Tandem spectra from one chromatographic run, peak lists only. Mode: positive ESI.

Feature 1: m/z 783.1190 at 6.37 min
89.067	60
160.995	42
161.090	60
207.068	107
270.193	99
303.175	41
309.172	75
353.015	56
367.177	51
371.167	54
390.190	42
409.663	48
411.032	86
411.060	45
413.177	47
420.870	54
481.210	45
503.724	65
515.866	50
537.166	42
546.158	45
597.081	123
619.388	59
636.302	53
646.307	42
647.869	60
648.971	53
685.199	48
733.763	47
761.845	57
765.008	44
765.545	42
765.852	47
767.952	80
779.714	74
783.128	999

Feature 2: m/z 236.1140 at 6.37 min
95.087	50
147.120	76
153.029	85
165.071	69
176.108	36
178.075	38
180.096	43
206.105	121
209.118	68
220.113	100
221.121	999
222.123	79
234.128	61

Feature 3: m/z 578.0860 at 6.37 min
105.078	96
110.067	73
136.111	63
149.021	516
149.030	475
207.067	999
226.039	83
226.195	87
228.152	80
265.095	62
281.198	79
297.038	99
301.173	110
304.144	70
309.049	62
353.004	395
355.084	380
356.084	65
387.196	83
405.123	97
411.036	700
411.050	438
412.047	81
453.126	70
469.829	70
521.395	62
533.355	65
542.326	62
542.348	61
550.391	68
560.241	93
560.313	74
560.337	120
561.309	91

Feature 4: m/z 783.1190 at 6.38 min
100.850	136
156.055	126
207.067	459
300.117	146
348.192	146
379.255	126
387.744	126
389.137	126
411.038	999
412.131	227
417.061	126
448.159	182
451.151	166
472.752	161
475.524	207
483.114	283
497.179	141
520.112	131
533.207	126
571.142	202
578.075	136
597.062	212
609.231	121
674.887	272
683.407	217
700.872	151
723.240	227
760.518	136
771.778	166
778.814	136
783.111	706

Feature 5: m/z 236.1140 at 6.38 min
123.084	41
149.035	27
153.073	38
154.033	44
178.071	30
195.114	32
206.095	59
206.105	45
207.104	31
220.103	32
220.115	105
221.121	999
222.124	124
234.125	36

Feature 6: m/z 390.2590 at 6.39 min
95.084	192
112.112	208
121.031	204
135.084	180
137.098	188
138.053	180
149.021	999
149.029	818
150.034	204
150.089	200
167.068	184
170.116	204
177.139	256
193.043	180
196.104	260
199.154	160
207.068	923
239.119	196
246.145	156
247.100	172
254.168	160
255.175	324
260.156	268
260.166	788
265.197	304
274.180	228
297.036	428
308.225	160
309.205	168
319.125	212
326.209	156
347.221	200
349.139	312
349.167	240
373.202	424
378.308	180

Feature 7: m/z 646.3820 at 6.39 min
87.044	151
99.043	999
99.050	639
114.096	123
117.055	606
133.078	237
133.089	616
161.088	129
177.116	378
245.190	132
249.129	275
263.146	224
275.182	231
293.159	239
293.176	156
293.198	261
301.171	132
357.200	136
391.257	132
395.178	393
397.313	165
463.327	180
493.249	228
531.182	154
547.129	231
565.433	158
572.429	169
573.288	176
574.265	147
586.388	121
614.310	140
624.797	151
628.379	140
629.352	328
629.382	448
637.984	231

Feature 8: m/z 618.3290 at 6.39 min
70.065	340
88.054	391
132.085	381
200.039	453
240.133	927
310.256	495
317.204	422
349.205	515
353.682	999
361.218	587
391.197	350
395.215	340
424.251	361
430.180	484
433.347	340
435.344	495
451.256	340
459.893	721
481.314	340
503.807	381
520.582	546
528.256	391
547.673	371
552.416	391
576.259	803
577.226	381
581.264	484
597.401	443
602.267	361
609.460	536
610.448	577

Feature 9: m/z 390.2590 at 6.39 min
85.042	317
112.113	302
112.119	395
117.059	262
121.107	218
135.080	358
135.090	363
149.024	999
163.073	235
195.137	207
207.064	491
211.103	229
219.155	224
231.148	284
255.139	267
260.158	267
261.088	306
261.108	207
261.156	251
265.244	213
278.162	316
291.113	251
297.038	218
306.100	207
308.218	306
332.208	473
333.292	213
345.218	284
349.164	246
349.208	531
354.290	256
372.283	420
372.312	273
373.202	360
373.236	262
373.273	387

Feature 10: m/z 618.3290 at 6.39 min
125.101	397
125.107	590
128.069	433
231.142	433
232.176	806
253.205	421
254.217	999
262.126	541
297.218	506
302.745	493
320.057	517
335.155	445
359.770	409
365.155	469
369.209	397
406.120	565
410.732	541
414.162	421
414.209	445
420.747	421
430.831	565
472.485	674
521.274	421
536.436	457
541.290	602
563.275	445
567.156	409
588.237	421
588.823	506
600.298	578
600.333	770
600.358	481
601.408	638

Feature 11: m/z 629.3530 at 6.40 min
99.044	442
125.124	136
269.137	155
277.194	271
298.186	112
311.241	147
318.073	128
331.118	300
341.246	240
345.247	128
353.167	151
357.283	170
360.130	116
369.187	140
387.121	167
394.269	159
427.005	112
431.201	143
435.143	116
435.688	298
440.181	151
450.258	143
483.331	163
500.276	143
515.888	147
531.236	140
568.275	116
570.327	155
571.343	120
591.782	151
598.262	190
607.854	167
618.812	217
629.345	999

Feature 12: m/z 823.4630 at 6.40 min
261.131	11
310.180	15
334.181	16
335.223	15
355.103	12
421.270	21
437.652	26
472.198	12
542.088	16
589.644	14
597.644	23
610.860	11
623.014	15
636.326	17
642.320	14
650.475	19
656.338	11
667.285	30
686.163	12
696.549	11
713.879	24
735.771	31
737.363	12
761.254	12
761.320	14
761.370	11
762.294	39
782.255	14
782.437	12
783.373	15
788.256	25
806.508	14
808.883	11
818.515	17
823.465	999

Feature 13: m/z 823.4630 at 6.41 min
87.042	25
89.064	41
98.068	19
259.171	21
376.147	16
421.230	26
473.215	18
544.461	24
579.760	20
600.344	17
643.135	16
647.169	23
651.427	26
671.265	24
700.174	18
725.955	16
726.301	16
732.926	17
743.342	36
749.049	19
749.330	22
776.133	16
783.111	23
787.369	16
805.644	21
805.959	45
806.355	31
806.387	24
806.624	48
813.425	44
814.403	16
823.459	999

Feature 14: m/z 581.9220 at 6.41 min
91.064	400
114.092	775
114.097	443
193.051	400
196.168	406
220.057	383
223.100	906
228.173	409
237.085	444
266.211	357
286.163	366
296.250	583
329.167	366
351.207	880
359.781	588
385.194	549
389.816	479
416.824	418
447.272	374
449.189	389
459.353	470
462.798	409
467.756	566
507.406	418
510.417	427
516.884	435
556.296	444
564.334	610
565.429	514
572.840	444
573.924	999
574.434	392

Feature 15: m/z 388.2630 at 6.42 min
96.083	187
100.115	197
114.070	217
114.092	999
121.083	217
135.079	192
140.003	251
162.139	271
163.123	197
175.066	207
187.115	400
196.169	226
210.100	192
210.153	335
211.191	192
217.125	359
221.150	212
226.054	202
226.202	221
237.152	187
245.135	246
271.142	207
277.737	300
288.147	207
290.180	207
299.190	217
306.213	576
307.133	315
308.165	192
325.181	212
347.161	295
349.156	320
353.317	207
360.175	217
370.282	418
370.653	256

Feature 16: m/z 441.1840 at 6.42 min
123.084	627
126.095	457
131.091	415
140.144	415
151.081	521
173.093	351
175.115	383
180.179	319
181.094	616
193.131	383
203.181	712
207.063	351
208.179	436
210.047	330
227.126	330
242.180	330
250.160	340
264.054	510
277.182	606
293.060	478
318.141	362
350.150	362
355.125	500
375.201	999
381.169	362
384.183	500
401.163	510
405.227	500
419.023	436
423.129	330
423.153	457
423.276	840
424.303	531
426.704	340
434.276	500
441.179	489

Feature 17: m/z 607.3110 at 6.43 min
142.126	522
182.091	999
182.123	671
188.106	567
193.169	522
203.091	671
221.092	671
228.186	581
263.089	656
269.106	462
324.196	567
333.160	537
344.175	537
355.102	581
367.207	477
396.209	507
409.155	597
439.237	507
453.980	492
481.552	641
484.294	477
497.837	522
501.252	492
510.290	701
533.381	492
561.240	627
562.039	641
565.661	522
577.287	716
589.326	567
589.350	522
590.385	503

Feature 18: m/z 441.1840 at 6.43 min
114.094	999
123.082	520
143.110	218
155.108	218
163.114	274
165.098	323
167.124	436
169.088	232
179.109	281
179.141	232
212.127	260
227.058	373
227.138	225
240.156	478
279.138	211
297.139	260
312.182	253
319.192	323
321.237	647
324.126	345
337.236	359
350.196	267
352.185	309
359.198	295
360.109	281
362.201	964
364.178	232
367.244	232
377.749	514
378.058	239
378.239	253
383.271	323
403.280	302
405.182	281
423.354	302
425.361	267

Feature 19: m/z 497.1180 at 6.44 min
115.064	183
121.068	137
140.073	104
149.026	801
154.128	101
163.159	107
166.067	110
193.051	652
193.108	161
207.068	295
211.136	125
227.956	143
235.105	107
235.141	110
248.059	128
248.216	125
251.093	825
265.107	999
267.111	137
273.072	268
279.131	119
291.093	259
297.137	167
339.198	119
347.705	192
352.273	116
366.990	311
381.112	189
393.286	110
394.224	110
406.930	177
416.178	216
418.321	110
456.176	204
480.279	160

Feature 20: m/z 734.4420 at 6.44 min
89.060	372
99.044	727
99.087	202
133.084	212
155.110	98
177.107	134
248.099	98
275.197	137
347.202	121
375.221	121
390.245	104
391.249	119
479.279	129
490.290	382
520.170	101
523.312	326
524.326	144
554.953	108
587.150	153
643.910	186
654.413	176
677.221	134
681.351	114
691.314	101
693.706	111
703.359	144
710.085	114
717.321	130
717.409	305
717.433	999
717.454	423
718.422	176
718.458	215
719.416	124
729.449	114
734.436	350

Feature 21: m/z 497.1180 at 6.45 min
70.067	217
110.079	179
114.089	233
139.075	206
150.026	153
166.124	156
167.074	176
193.052	275
207.067	561
215.144	176
229.165	168
251.094	999
251.149	195
252.097	282
264.141	362
265.112	362
265.132	156
266.117	156
280.235	214
291.084	240
311.148	286
312.200	240
353.310	294
370.347	308
370.361	191
375.295	160
379.295	206
397.223	164
398.818	198
424.347	160
424.810	168
439.122	202
440.274	156
447.727	183
456.275	202
480.279	172

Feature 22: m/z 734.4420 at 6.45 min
89.061	110
99.043	337
110.064	106
117.057	115
130.051	96
133.087	633
187.136	183
215.140	75
221.136	179
221.148	173
222.143	96
239.026	72
249.137	89
272.123	75
289.211	89
305.155	79
334.212	87
379.293	87
381.218	121
391.235	89
391.254	159
454.260	125
479.287	94
480.284	111
531.629	79
547.284	82
589.245	77
659.194	75
672.519	94
682.592	99
715.451	75
717.360	166
717.435	799
718.423	108
718.443	350
734.449	999

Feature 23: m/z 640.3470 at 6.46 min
70.034	483
103.046	322
111.047	451
165.057	440
197.080	365
239.094	494
255.067	526
265.109	582
272.721	451
280.276	322
282.151	365
290.176	623
371.115	322
375.159	333
455.137	355
466.225	956
519.711	322
523.286	999
530.061	322
542.224	322
556.785	333
557.792	333
564.359	376
575.897	505
589.803	355
593.864	440
611.341	795
622.328	397

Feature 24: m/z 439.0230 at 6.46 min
97.063	421
109.062	393
114.090	748
123.084	533
137.093	365
148.121	337
167.048	356
178.101	524
179.033	309
179.183	309
193.081	421
195.142	365
215.031	402
215.039	430
228.157	393
234.135	328
235.143	393
241.125	477
263.225	599
265.146	440
275.153	393
302.249	374
303.076	374
310.117	477
326.179	412
336.174	318
337.204	356
340.172	999
346.251	458
351.261	337
369.203	430
380.265	524
394.239	777
421.200	412
421.350	487
422.177	430

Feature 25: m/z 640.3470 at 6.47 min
114.097	461
116.086	417
137.103	599
158.089	261
213.096	287
226.154	487
230.214	287
244.178	330
254.127	304
271.196	304
316.213	530
340.173	800
358.262	469
392.057	452
430.247	704
433.116	295
441.202	339
447.263	313
448.227	313
457.179	304
509.333	261
516.190	269
525.751	269
544.043	573
582.789	278
598.384	747
608.309	999
610.314	548
610.817	330
631.994	461

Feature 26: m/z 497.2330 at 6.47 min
99.077	328
123.010	328
149.030	300
154.037	393
166.128	364
175.117	556
189.056	385
193.051	671
198.162	614
207.064	585
218.154	350
228.153	428
251.083	321
251.099	419
252.106	621
266.104	418
266.232	592
278.149	321
283.241	321
293.174	999
295.091	407
307.189	328
319.080	357
367.234	478
370.345	642
377.163	307
397.314	300
398.098	393
398.114	313
421.196	378
445.203	300
460.254	393
469.211	335
470.228	471
479.238	300
479.288	407

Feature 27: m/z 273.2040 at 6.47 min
82.061	230
82.067	354
91.057	421
126.098	220
133.099	287
135.084	249
137.099	220
139.012	316
144.850	220
146.109	402
147.091	584
155.083	220
161.099	297
166.076	268
171.116	440
173.111	431
175.082	660
175.135	526
184.015	239
184.118	316
189.134	230
190.131	326
191.153	810
191.164	999
192.178	239
196.062	230
199.089	326
200.124	402
211.175	316
214.135	277
216.135	268
228.089	287
229.120	239
243.194	680
256.202	373
259.154	498

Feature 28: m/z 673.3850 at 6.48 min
89.065	133
99.045	999
99.055	139
101.064	169
117.053	180
117.059	259
133.089	492
154.091	143
161.083	107
177.111	125
202.129	91
205.108	104
303.077	99
372.254	102
393.239	185
418.186	143
446.034	91
447.273	96
457.246	91
489.294	143
510.551	102
513.315	104
519.970	177
522.226	109
564.911	91
568.242	122
609.392	115
628.286	96
639.319	135
651.492	94
652.950	99
656.293	138
656.395	107
656.474	112
656.906	128
673.376	686

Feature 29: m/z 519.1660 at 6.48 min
100.112	409
155.135	409
173.107	428
206.092	352
220.183	485
265.108	382
271.126	409
294.216	637
295.118	399
296.150	371
334.095	466
335.029	504
337.683	352
346.257	438
360.260	371
360.784	666
361.945	409
366.199	999
375.212	647
378.317	381
390.227	599
395.303	371
402.192	371
407.098	618
422.707	770
433.672	399
443.307	637
445.305	504
457.263	362
481.072	542
481.108	720
483.307	428
488.247	428
498.234	571
501.266	476
501.292	362

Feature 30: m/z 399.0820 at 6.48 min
81.075	159
107.095	187
122.065	131
146.064	134
149.023	296
149.032	113
161.059	124
162.076	108
166.167	106
178.112	131
186.130	96
193.051	424
197.057	131
204.142	101
211.081	187
212.139	98
231.138	101
257.143	154
262.213	103
271.131	88
271.192	121
280.165	86
294.152	113
297.039	139
298.044	282
306.124	108
307.209	144
316.223	86
321.059	86
323.100	141
341.064	999
341.080	137
341.118	209
342.066	184
359.207	101
381.190	101

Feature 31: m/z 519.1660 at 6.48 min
85.028	396
115.104	396
127.082	405
135.079	367
139.079	999
216.111	377
217.123	452
226.162	914
230.110	500
245.120	424
267.210	575
268.234	377
269.232	914
282.103	471
303.741	443
322.057	396
338.270	547
372.209	565
386.265	622
404.259	434
418.318	424
421.108	462
467.786	509
475.275	509
475.300	396
483.301	414
488.266	594
496.250	405
498.729	622
499.239	471
501.211	405
501.250	377
501.324	396
502.296	386

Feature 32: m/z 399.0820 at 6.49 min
97.107	82
111.090	89
112.112	89
112.118	66
117.078	184
133.096	93
135.082	98
149.023	129
151.111	146
154.030	87
161.130	89
174.130	64
179.115	73
189.061	124
193.043	69
193.051	207
194.054	87
203.109	69
219.105	98
233.045	67
235.209	71
237.069	73
264.133	82
266.212	89
297.042	285
310.188	80
317.217	138
318.200	98
318.717	73
341.066	999
342.083	89
353.213	104
359.212	89
381.197	122
382.169	133
382.212	111

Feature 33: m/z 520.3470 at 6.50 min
100.114	789
109.067	419
113.067	678
114.088	456
136.079	999
167.166	506
175.164	765
189.160	493
221.097	419
224.131	456
229.047	629
229.100	639
237.153	530
248.218	469
251.094	641
258.098	555
289.158	444
312.130	419
433.222	456
433.294	543
439.107	592
446.147	481
447.756	580
455.243	456
460.252	888
461.259	987
475.257	493
479.046	666
481.087	765
499.240	555
499.730	740
503.265	752
503.328	543
511.229	444
511.767	456
512.728	900

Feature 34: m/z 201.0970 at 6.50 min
77.039	128
81.070	125
91.053	999
91.060	229
92.059	106
92.066	193
95.086	133
105.031	382
105.038	316
115.054	113
116.063	106
117.069	194
127.053	224
128.066	117
129.073	384
131.053	215
131.082	253
141.070	376
142.074	157
143.085	285
144.054	111
144.104	162
145.057	122
145.065	119
154.087	236
155.084	104
157.106	237
158.078	176
158.098	119
159.083	198
159.099	109
159.121	145
167.089	164
168.093	355
173.032	116
176.072	101

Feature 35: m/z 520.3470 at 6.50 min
98.094	300
103.043	281
151.074	381
176.036	318
186.119	372
216.949	409
226.205	518
242.138	336
262.061	354
280.065	300
288.155	336
310.074	345
310.247	418
322.248	409
323.142	300
335.040	683
340.279	363
342.164	327
345.181	309
375.197	736
407.099	400
419.715	363
422.131	327
422.263	290
424.326	418
438.214	381
438.815	309
443.280	372
456.276	336
461.247	999
475.757	454
476.258	372
480.259	336
497.755	300
503.227	309
503.356	626

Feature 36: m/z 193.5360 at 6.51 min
65.037	123
83.053	114
92.055	126
107.048	76
107.075	70
107.082	140
108.081	108
112.071	120
120.055	73
121.028	793
123.031	161
133.095	73
135.035	173
135.044	69
135.061	82
135.067	105
136.008	114
149.023	922
150.020	70
150.029	73
151.048	123
151.067	102
152.060	416
153.067	105
165.069	188
165.078	195
166.074	88
167.070	114
167.088	193
167.095	138
177.069	79
178.069	269
178.079	999
179.078	281
180.078	146
180.090	88

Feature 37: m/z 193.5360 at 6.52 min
81.033	70
91.052	137
91.059	84
92.054	111
97.063	154
103.058	73
106.031	82
107.065	96
107.087	87
119.063	102
119.071	105
120.055	253
121.029	700
122.029	79
122.097	90
135.043	208
135.049	153
135.103	84
138.107	108
140.056	76
141.079	79
147.074	215
148.114	186
149.024	999
151.056	184
152.068	224
165.069	201
166.070	76
166.081	96
167.076	143
167.091	99
178.064	169
178.084	443
179.077	231
179.087	154
180.084	195

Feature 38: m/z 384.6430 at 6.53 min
72.080	273
94.076	188
107.087	220
120.082	999
128.108	120
130.063	411
142.159	135
146.054	195
146.060	520
158.079	135
166.089	117
174.069	443
185.070	455
185.081	341
186.082	117
195.187	145
217.938	227
223.081	123
225.061	273
240.083	117
246.118	156
251.080	248
252.086	184
252.116	142
277.109	159
282.220	216
285.094	184
285.188	138
286.127	230
287.123	138
303.258	170
314.116	113
327.064	135
329.102	152
345.166	176
354.782	128

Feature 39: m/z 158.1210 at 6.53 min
72.987	44
88.084	56
89.037	59
91.049	81
91.054	320
92.057	54
102.052	132
103.059	68
105.070	68
107.052	44
115.056	999
116.063	473
116.105	44
117.054	146
127.049	46
128.058	59
128.066	152
129.070	366
129.872	63
130.067	46
131.039	61
131.085	114
131.090	65
139.058	97
141.071	105
142.057	46
142.074	102
143.087	124
144.055	224
144.063	227
144.083	49
144.091	151

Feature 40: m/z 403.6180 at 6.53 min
95.053	295
109.105	257
112.114	522
123.086	303
130.065	310
155.108	363
155.152	287
161.133	303
177.062	431
188.099	265
189.087	469
207.068	363
215.133	658
223.074	378
229.093	333
235.095	333
249.108	446
272.113	265
274.154	257
280.140	265
288.132	431
299.112	401
304.195	386
306.210	280
308.113	999
308.125	635
312.113	310
321.122	698
322.125	265
323.175	393
327.096	363
345.174	674
347.281	696
363.188	415
386.175	333

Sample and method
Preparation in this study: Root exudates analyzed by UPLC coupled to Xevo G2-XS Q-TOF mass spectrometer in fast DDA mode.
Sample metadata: run type: pooled QC
Title: CoverCrop RootExudates LCMS/MS DDA
